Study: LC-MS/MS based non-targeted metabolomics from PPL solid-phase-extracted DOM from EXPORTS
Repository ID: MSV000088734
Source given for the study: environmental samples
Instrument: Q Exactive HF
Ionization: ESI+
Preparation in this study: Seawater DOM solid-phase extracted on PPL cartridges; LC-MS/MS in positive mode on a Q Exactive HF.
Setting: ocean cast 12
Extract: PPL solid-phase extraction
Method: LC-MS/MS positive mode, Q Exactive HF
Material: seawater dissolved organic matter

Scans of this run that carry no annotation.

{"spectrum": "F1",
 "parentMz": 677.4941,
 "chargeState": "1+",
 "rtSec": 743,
 "peaks": [[57.0706,71],[68.9775,35],[74.0971,999],[97.8720,38],[121.9945,37],[303.3414,53],[357.1487,110],[509.4169,36]]}

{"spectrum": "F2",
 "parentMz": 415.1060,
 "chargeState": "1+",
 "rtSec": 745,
 "peaks": [[80.9485,273],[82.9453,110],[89.8950,33],[171.0140,32],[303.3225,45],[357.1472,999]]}

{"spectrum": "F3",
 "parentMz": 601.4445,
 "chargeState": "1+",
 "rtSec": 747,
 "peaks": [[114.8977,55],[185.2142,58],[233.0305,60],[277.1049,83],[291.2884,56],[312.7512,57],[317.1730,149],[335.1828,248],[357.1462,83],[449.8863,53],[601.4442,999]]}

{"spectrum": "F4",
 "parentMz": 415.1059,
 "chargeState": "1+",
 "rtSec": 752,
 "peaks": [[71.0831,38],[80.9484,305],[82.9454,168],[90.9771,57],[121.9734,42],[219.8760,74],[303.3257,46],[357.1469,999],[357.1836,28]]}

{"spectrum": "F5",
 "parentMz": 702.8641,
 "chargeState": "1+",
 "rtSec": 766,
 "peaks": [[74.0973,66],[90.9771,715],[126.8556,60],[129.9878,190],[156.1755,70],[158.9643,646],[226.9513,999],[280.9413,56],[371.1649,130]]}

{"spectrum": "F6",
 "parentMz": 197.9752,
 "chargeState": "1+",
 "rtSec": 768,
 "peaks": [[62.9824,999],[85.9981,126],[90.9770,122],[129.9878,717],[142.1593,560]]}

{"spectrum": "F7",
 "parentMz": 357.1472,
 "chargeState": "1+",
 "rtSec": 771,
 "peaks": [[84.9064,33],[216.8203,278],[269.1916,33],[300.0146,36],[303.3241,64],[357.1471,999]]}

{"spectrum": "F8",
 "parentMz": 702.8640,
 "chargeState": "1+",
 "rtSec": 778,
 "peaks": [[80.9482,73],[90.9772,743],[112.1459,61],[129.9874,226],[158.9640,591],[217.2518,344],[226.9517,999],[265.9650,87],[303.3308,124],[309.1260,55],[371.1619,238],[577.5077,55],[621.7179,57]]}

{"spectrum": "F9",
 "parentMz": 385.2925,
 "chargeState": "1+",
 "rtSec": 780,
 "peaks": [[94.9727,60],[218.0828,219],[303.3121,79],[303.3480,83],[385.2936,999]]}

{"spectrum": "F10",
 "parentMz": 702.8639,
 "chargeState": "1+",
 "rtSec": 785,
 "peaks": [[62.9825,57],[71.0722,47],[80.9483,73],[90.9772,763],[129.9878,127],[158.9643,633],[226.9515,999],[362.9218,47],[371.1615,110]]}

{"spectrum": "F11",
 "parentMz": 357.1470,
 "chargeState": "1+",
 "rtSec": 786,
 "peaks": [[63.0691,49],[64.9785,57],[75.0790,57],[102.0117,56],[303.3286,103],[357.1474,999]]}

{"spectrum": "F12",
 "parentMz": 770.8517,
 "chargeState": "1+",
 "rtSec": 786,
 "peaks": [[59.9888,53],[80.9481,69],[90.9773,632],[112.1137,53],[129.9878,215],[158.9646,549],[195.2023,53],[216.9233,71],[226.9515,999],[362.9267,83],[363.6791,57],[371.1631,193],[451.2613,62]]}

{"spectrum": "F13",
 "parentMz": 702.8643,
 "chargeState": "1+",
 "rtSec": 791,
 "peaks": [[80.9483,97],[90.9772,619],[101.9810,40],[121.8994,47],[129.9878,152],[158.9642,556],[226.9516,999],[362.9273,70],[371.1635,170],[645.1273,45]]}

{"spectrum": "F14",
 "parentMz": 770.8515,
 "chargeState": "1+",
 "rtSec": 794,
 "peaks": [[80.9486,72],[90.9771,694],[129.9876,176],[158.9641,625],[198.8214,60],[221.9757,55],[226.9518,999],[265.9615,70],[266.3073,55],[294.9408,72],[362.9277,83],[371.1647,134],[435.4347,59]]}

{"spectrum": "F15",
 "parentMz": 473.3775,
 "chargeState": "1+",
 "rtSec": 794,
 "peaks": [[57.0706,103],[74.0971,999],[216.9106,229],[216.9371,244],[284.0237,71],[303.3081,91],[303.3428,91]]}

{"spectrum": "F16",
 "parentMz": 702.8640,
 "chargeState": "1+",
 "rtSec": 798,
 "peaks": [[74.0967,42],[80.9484,68],[90.9772,702],[129.9875,148],[158.9642,497],[166.8566,41],[226.9517,999],[303.3353,70],[304.9710,50],[348.2052,39],[362.9233,59],[371.1625,114],[492.8012,42]]}

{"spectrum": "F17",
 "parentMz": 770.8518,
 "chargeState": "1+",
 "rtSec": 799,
 "peaks": [[74.0975,61],[90.9771,662],[129.9875,172],[158.9642,568],[226.9517,999],[265.9635,91],[303.3372,145],[355.8435,52],[362.9273,56],[371.1623,205]]}

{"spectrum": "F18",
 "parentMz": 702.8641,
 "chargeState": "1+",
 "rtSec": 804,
 "peaks": [[65.0019,35],[90.9771,749],[129.9876,154],[158.9642,599],[226.9515,999],[265.9619,77],[362.9265,49],[371.1620,127]]}

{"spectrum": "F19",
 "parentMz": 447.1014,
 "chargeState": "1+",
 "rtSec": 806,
 "peaks": [[90.9768,122],[106.9510,33],[142.9387,350],[303.3146,44],[303.3478,28],[311.0854,38],[311.1263,999],[352.1546,78]]}

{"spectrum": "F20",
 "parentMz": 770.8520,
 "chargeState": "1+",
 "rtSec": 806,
 "peaks": [[80.9484,48],[90.9772,518],[129.9881,117],[130.0493,47],[158.9645,462],[226.9516,999],[265.9616,63],[274.0018,50],[304.9725,56],[362.9250,87],[371.1670,61],[377.6884,68],[405.2057,53],[405.4091,50],[457.0054,66]]}

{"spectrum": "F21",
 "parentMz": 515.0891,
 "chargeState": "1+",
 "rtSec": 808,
 "peaks": [[90.9770,98],[142.9386,208],[160.8595,28],[303.3325,30],[311.0853,45],[311.1265,999],[352.1540,34],[379.1137,110]]}

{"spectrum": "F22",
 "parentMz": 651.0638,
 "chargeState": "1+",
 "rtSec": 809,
 "peaks": [[50.9968,45],[90.9773,273],[142.9379,237],[158.9655,80],[210.8927,53],[217.2730,290],[226.9536,56],[303.3237,84],[311.0854,73],[311.1260,999],[379.1136,211],[459.4730,44]]}

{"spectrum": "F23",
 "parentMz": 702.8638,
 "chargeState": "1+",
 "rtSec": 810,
 "peaks": [[74.0968,106],[80.9483,70],[90.9772,674],[122.8398,38],[129.9875,153],[158.9642,616],[219.8599,81],[219.8832,74],[226.9516,999],[303.3259,43],[362.9283,70],[371.1649,84]]}

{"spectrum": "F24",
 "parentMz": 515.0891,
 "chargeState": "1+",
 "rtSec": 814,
 "peaks": [[90.9773,146],[139.1836,46],[142.9389,260],[158.9635,48],[311.1257,999],[379.1129,81],[493.8566,45]]}

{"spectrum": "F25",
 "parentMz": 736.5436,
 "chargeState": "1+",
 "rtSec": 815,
 "peaks": [[57.0706,106],[74.0971,999],[303.3401,70],[339.0701,45],[439.1990,93],[495.2656,110],[655.8295,45],[661.5472,48]]}

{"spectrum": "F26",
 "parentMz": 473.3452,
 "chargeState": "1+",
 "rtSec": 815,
 "peaks": [[74.0971,515],[142.9389,96],[176.2270,48],[184.8901,49],[217.7777,152],[217.8035,146],[303.3241,82],[473.3457,999]]}

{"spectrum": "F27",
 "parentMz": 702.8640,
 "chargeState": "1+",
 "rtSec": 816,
 "peaks": [[74.0969,52],[90.9772,783],[109.8444,35],[129.9880,155],[158.9644,650],[164.8626,43],[197.9761,46],[212.2127,40],[216.9058,68],[216.9312,182],[226.9515,999],[303.3367,66],[304.9724,39],[362.9258,53],[371.1635,76]]}

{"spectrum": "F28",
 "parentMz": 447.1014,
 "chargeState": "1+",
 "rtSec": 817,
 "peaks": [[90.9770,113],[106.9511,46],[114.0107,26],[142.9387,442],[254.2916,24],[297.7530,31],[311.1263,999],[352.1543,45]]}

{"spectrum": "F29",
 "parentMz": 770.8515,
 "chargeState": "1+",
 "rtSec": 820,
 "peaks": [[56.9671,47],[65.0363,45],[90.9772,678],[129.9879,136],[158.9643,533],[217.2444,335],[226.9520,999],[265.9609,95],[303.3384,74],[307.9983,50],[339.9905,49],[362.9267,80],[371.1620,115],[636.0463,62]]}

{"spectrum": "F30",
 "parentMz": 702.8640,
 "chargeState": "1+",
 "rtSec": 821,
 "peaks": [[78.0640,32],[78.0692,33],[80.9485,38],[89.0604,45],[90.9772,770],[129.9880,141],[158.9642,671],[197.9746,36],[203.8068,35],[226.9515,999],[226.9759,68],[265.9628,40],[294.9401,55],[298.0824,30],[303.3218,90],[362.9215,54],[371.1613,138],[683.5276,36]]}

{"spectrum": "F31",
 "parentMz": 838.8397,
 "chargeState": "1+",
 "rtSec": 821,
 "peaks": [[68.9462,51],[74.0972,68],[90.9772,483],[129.9882,163],[158.9645,521],[173.8460,48],[197.9745,54],[218.9226,215],[226.9516,999],[265.9620,94],[362.9269,139],[371.1622,97]]}

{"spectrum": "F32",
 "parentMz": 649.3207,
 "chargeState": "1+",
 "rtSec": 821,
 "peaks": [[158.9637,29],[295.7428,27],[529.3724,217],[644.0815,33],[649.3228,999]]}

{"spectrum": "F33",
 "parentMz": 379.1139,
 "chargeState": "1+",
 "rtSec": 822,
 "peaks": [[73.0872,40],[90.9770,52],[106.9512,45],[142.9389,625],[303.3184,126],[311.1268,999],[340.2820,43]]}

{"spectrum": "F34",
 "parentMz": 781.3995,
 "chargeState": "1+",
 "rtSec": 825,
 "peaks": [[80.9485,65],[90.9771,86],[129.9877,154],[233.1521,48],[265.9629,93],[276.8553,55],[303.3049,82],[303.3440,84],[334.3721,53],[465.8052,45],[661.4462,274],[781.3987,999]]}

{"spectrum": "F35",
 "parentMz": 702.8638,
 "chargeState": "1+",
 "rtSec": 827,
 "peaks": [[62.9825,43],[80.9484,68],[90.9772,751],[129.9879,121],[158.9643,628],[226.9517,999],[255.9333,39],[265.9596,56],[335.7847,35],[355.1564,31],[362.9272,41],[371.1615,109],[399.1789,32],[420.8827,33]]}

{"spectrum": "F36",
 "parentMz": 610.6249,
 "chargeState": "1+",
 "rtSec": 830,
 "peaks": [[74.0971,269],[219.8892,121],[281.2951,237],[282.2793,999],[299.3061,262],[303.3342,45],[353.6763,40],[419.3743,45],[519.5339,41],[520.0703,39],[537.5355,64]]}

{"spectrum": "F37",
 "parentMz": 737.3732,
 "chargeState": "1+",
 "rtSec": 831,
 "peaks": [[74.0970,114],[81.9284,39],[81.9329,24],[121.9165,22],[303.3282,63],[482.0415,23],[617.4240,273],[737.3729,999]]}

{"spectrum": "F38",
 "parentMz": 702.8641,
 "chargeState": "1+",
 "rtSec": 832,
 "peaks": [[52.0574,31],[62.9825,37],[80.9482,30],[90.9772,713],[129.9878,149],[152.1828,28],[158.9643,554],[226.9516,999],[236.8226,31],[355.1548,64],[371.1636,118]]}

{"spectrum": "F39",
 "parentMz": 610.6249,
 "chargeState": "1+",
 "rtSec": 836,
 "peaks": [[64.9309,43],[74.0970,210],[155.8036,44],[172.0565,47],[281.2949,256],[282.2791,999],[299.3061,258],[303.3108,104],[303.3470,80],[439.4702,49],[537.5352,55],[550.3989,50]]}

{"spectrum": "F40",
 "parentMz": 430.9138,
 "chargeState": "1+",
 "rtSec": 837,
 "peaks": [[80.9486,102],[90.9772,999],[158.9642,517],[225.2717,23],[226.9519,255],[352.8637,26],[383.1743,27],[385.1897,25],[403.2007,418],[426.2147,65]]}

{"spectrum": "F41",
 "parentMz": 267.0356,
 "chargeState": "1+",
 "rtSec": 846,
 "peaks": [[73.0475,999],[91.0579,881],[95.0857,46],[113.9832,47],[114.0733,59],[148.8230,43],[211.0266,53],[225.0434,60],[227.0216,121],[229.0020,328],[247.0109,75],[248.9871,45],[251.0038,79],[252.9833,261],[265.0193,226],[267.0349,184]]}

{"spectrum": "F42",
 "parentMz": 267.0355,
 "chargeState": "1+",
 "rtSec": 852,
 "peaks": [[73.0475,999],[75.0269,22],[91.0579,971],[114.0737,46],[210.9916,23],[211.0277,62],[225.0431,54],[227.0225,111],[229.0017,403],[240.9488,28],[247.0125,50],[248.9904,45],[250.9704,23],[251.0047,82],[252.9837,250],[265.0204,244],[267.0355,224]]}

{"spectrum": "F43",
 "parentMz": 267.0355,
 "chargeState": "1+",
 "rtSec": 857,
 "peaks": [[73.0474,999],[91.0579,906],[114.0733,47],[192.9821,30],[209.0117,27],[211.0269,68],[225.0437,72],[227.0224,146],[228.9765,24],[229.0015,367],[247.0115,58],[248.9876,55],[251.0034,70],[252.9830,263],[265.0197,223],[267.0347,205]]}

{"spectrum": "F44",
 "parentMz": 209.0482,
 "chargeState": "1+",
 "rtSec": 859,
 "peaks": [[121.0659,112],[125.0822,999],[149.0476,114],[167.0928,188],[193.0168,130],[209.0473,559]]}

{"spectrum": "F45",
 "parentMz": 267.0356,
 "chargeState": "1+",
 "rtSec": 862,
 "peaks": [[61.0117,22],[73.0474,999],[91.0579,969],[114.0747,47],[192.9820,29],[210.9907,23],[211.0267,76],[225.0430,63],[227.0225,134],[229.0017,376],[247.0126,61],[248.9896,41],[251.0041,79],[251.9765,21],[252.9830,284],[254.9636,25],[265.0199,225],[267.0353,220]]}

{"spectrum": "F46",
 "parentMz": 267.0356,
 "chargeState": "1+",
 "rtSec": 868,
 "peaks": [[73.0475,999],[75.0265,29],[91.0579,960],[114.0735,56],[192.9826,21],[209.0131,25],[211.0281,81],[225.0428,59],[227.0224,112],[229.0018,384],[247.0123,67],[248.9890,63],[251.0032,81],[252.9836,291],[265.0196,228],[267.0349,250]]}

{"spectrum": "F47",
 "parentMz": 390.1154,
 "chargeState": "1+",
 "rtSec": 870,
 "peaks": [[58.9371,33],[221.0170,34],[266.9987,62],[267.0340,46],[269.0154,60],[283.0305,999],[285.0460,656],[301.0420,130]]}

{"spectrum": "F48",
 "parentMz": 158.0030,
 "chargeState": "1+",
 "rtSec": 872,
 "peaks": [[57.0341,23],[63.0029,37],[72.0816,47],[74.0605,21],[78.9976,174],[97.0081,300],[100.0760,28],[106.9923,410],[113.0596,33],[116.0709,26],[125.0027,999],[130.0080,21],[148.0186,56]]}

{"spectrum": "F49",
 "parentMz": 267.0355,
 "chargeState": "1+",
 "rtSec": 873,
 "peaks": [[59.0318,26],[61.0110,27],[73.0475,999],[75.0269,33],[91.0579,893],[93.0373,23],[114.0739,62],[192.9840,25],[203.8829,23],[210.9911,28],[211.0276,81],[223.0265,22],[225.0435,63],[227.0230,103],[229.0014,393],[247.0129,66],[248.9913,59],[250.9671,23],[251.0041,83],[252.9837,285],[265.0193,220],[267.0352,218]]}

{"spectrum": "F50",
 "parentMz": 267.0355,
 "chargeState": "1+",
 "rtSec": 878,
 "peaks": [[73.0475,999],[75.0266,23],[91.0579,824],[114.0737,42],[192.9829,28],[209.0132,23],[210.9901,29],[211.0268,72],[225.0428,56],[227.0226,124],[229.0017,296],[240.9477,33],[247.0127,66],[248.9894,46],[250.9712,28],[251.0045,69],[252.9834,258],[265.0194,237],[267.0354,230]]}

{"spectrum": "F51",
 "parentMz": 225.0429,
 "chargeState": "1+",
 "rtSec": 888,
 "peaks": [[138.1614,30],[218.8564,111],[225.0428,999]]}

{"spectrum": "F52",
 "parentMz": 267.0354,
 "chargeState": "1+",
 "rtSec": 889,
 "peaks": [[73.0474,999],[75.0266,24],[91.0578,909],[114.0733,42],[192.9828,30],[210.9909,23],[211.0262,58],[223.0054,22],[223.0276,22],[225.0425,70],[227.0226,106],[229.0016,365],[247.0127,61],[248.9884,47],[251.0042,83],[252.9832,266],[265.0199,219],[267.0349,213]]}

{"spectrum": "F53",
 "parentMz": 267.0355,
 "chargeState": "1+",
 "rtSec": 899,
 "peaks": [[61.0111,23],[73.0475,999],[75.0267,28],[91.0579,893],[114.0735,45],[192.9826,27],[210.9911,25],[211.0271,67],[225.0435,61],[227.0227,92],[229.0018,394],[240.9465,29],[247.0128,55],[248.9896,45],[249.9971,20],[251.0041,78],[252.9835,284],[265.0199,244],[267.0349,222]]}

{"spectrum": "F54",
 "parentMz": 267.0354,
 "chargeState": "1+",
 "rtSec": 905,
 "peaks": [[61.0111,36],[73.0474,999],[75.0268,30],[91.0579,904],[114.0738,42],[192.9832,22],[209.0119,22],[211.0270,49],[217.9828,30],[225.0428,52],[227.0224,97],[229.0015,352],[240.9474,23],[247.0126,40],[248.9879,52],[251.0042,69],[252.9834,257],[265.0197,239],[267.0350,211]]}

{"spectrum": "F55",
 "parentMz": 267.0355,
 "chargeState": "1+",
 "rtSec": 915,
 "peaks": [[61.0111,24],[73.0475,999],[75.0267,27],[91.0579,908],[114.0736,46],[210.9910,22],[211.0268,61],[225.0427,50],[227.0225,117],[229.0016,332],[240.9467,29],[247.0125,52],[248.9885,44],[250.9706,23],[251.0047,78],[252.9833,250],[265.0199,206],[267.0353,202]]}

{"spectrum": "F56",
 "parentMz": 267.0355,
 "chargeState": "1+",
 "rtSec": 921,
 "peaks": [[59.0318,27],[61.0112,23],[73.0475,999],[75.0268,30],[91.0579,848],[114.0734,43],[210.9909,22],[211.0270,49],[223.0271,28],[225.0428,57],[227.0225,90],[229.0016,360],[240.9467,25],[247.0133,47],[248.9884,43],[251.0047,89],[252.9835,273],[265.0198,219],[267.0352,194]]}

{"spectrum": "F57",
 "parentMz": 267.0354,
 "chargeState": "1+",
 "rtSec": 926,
 "peaks": [[73.0475,999],[75.0267,32],[91.0579,883],[114.0737,38],[192.9830,25],[210.9907,26],[211.0268,67],[219.7623,22],[225.0424,57],[227.0226,110],[229.0018,371],[240.9469,31],[247.0128,55],[248.9874,47],[250.9698,31],[251.0043,79],[252.9835,273],[265.0198,221],[267.0352,198]]}

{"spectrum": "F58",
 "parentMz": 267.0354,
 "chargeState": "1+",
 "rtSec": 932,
 "peaks": [[61.0111,27],[73.0475,999],[75.0267,31],[91.0579,875],[114.0739,51],[192.9831,25],[211.0273,57],[223.0267,25],[225.0424,65],[227.0227,99],[229.0015,349],[240.9473,27],[247.0128,43],[248.9877,45],[250.9703,23],[251.0049,82],[251.9762,20],[252.9835,240],[265.0196,234],[267.0352,223]]}

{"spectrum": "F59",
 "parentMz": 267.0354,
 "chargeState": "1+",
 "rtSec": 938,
 "peaks": [[59.0319,25],[61.0112,28],[73.0474,999],[75.0267,27],[91.0578,850],[114.0740,38],[192.9831,27],[210.9912,22],[211.0270,45],[219.7583,24],[223.0270,21],[225.0417,68],[227.0224,111],[229.0015,352],[240.9469,30],[247.0130,50],[248.9891,34],[250.9703,29],[251.0044,91],[252.9835,254],[265.0197,187],[267.0353,216]]}

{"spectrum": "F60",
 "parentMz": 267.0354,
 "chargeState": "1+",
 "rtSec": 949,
 "peaks": [[61.0111,24],[73.0474,999],[75.0267,23],[91.0579,876],[114.0739,58],[192.9831,23],[210.9908,22],[211.0271,57],[225.0427,51],[227.0227,99],[229.0015,355],[240.9469,24],[247.0117,54],[248.9879,47],[250.9701,26],[251.0048,65],[252.9834,246],[265.0197,242],[267.0354,207]]}

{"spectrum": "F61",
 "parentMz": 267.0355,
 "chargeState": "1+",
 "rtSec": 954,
 "peaks": [[59.0318,22],[61.0112,26],[73.0475,999],[75.0267,25],[91.0579,865],[114.0738,44],[192.9826,22],[211.0273,51],[225.0425,61],[227.0226,99],[229.0017,332],[240.9463,29],[247.0135,53],[248.9887,53],[250.9686,30],[251.0040,65],[252.9834,257],[265.0199,214],[267.0348,209]]}

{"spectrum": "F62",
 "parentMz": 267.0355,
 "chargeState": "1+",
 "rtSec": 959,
 "peaks": [[61.0112,24],[73.0474,999],[75.0268,22],[91.0579,874],[114.0739,39],[211.0272,62],[225.0424,66],[227.0221,108],[229.0014,350],[240.9467,34],[247.0126,58],[248.9877,43],[251.0051,77],[252.9833,253],[265.0200,224],[267.0354,232]]}
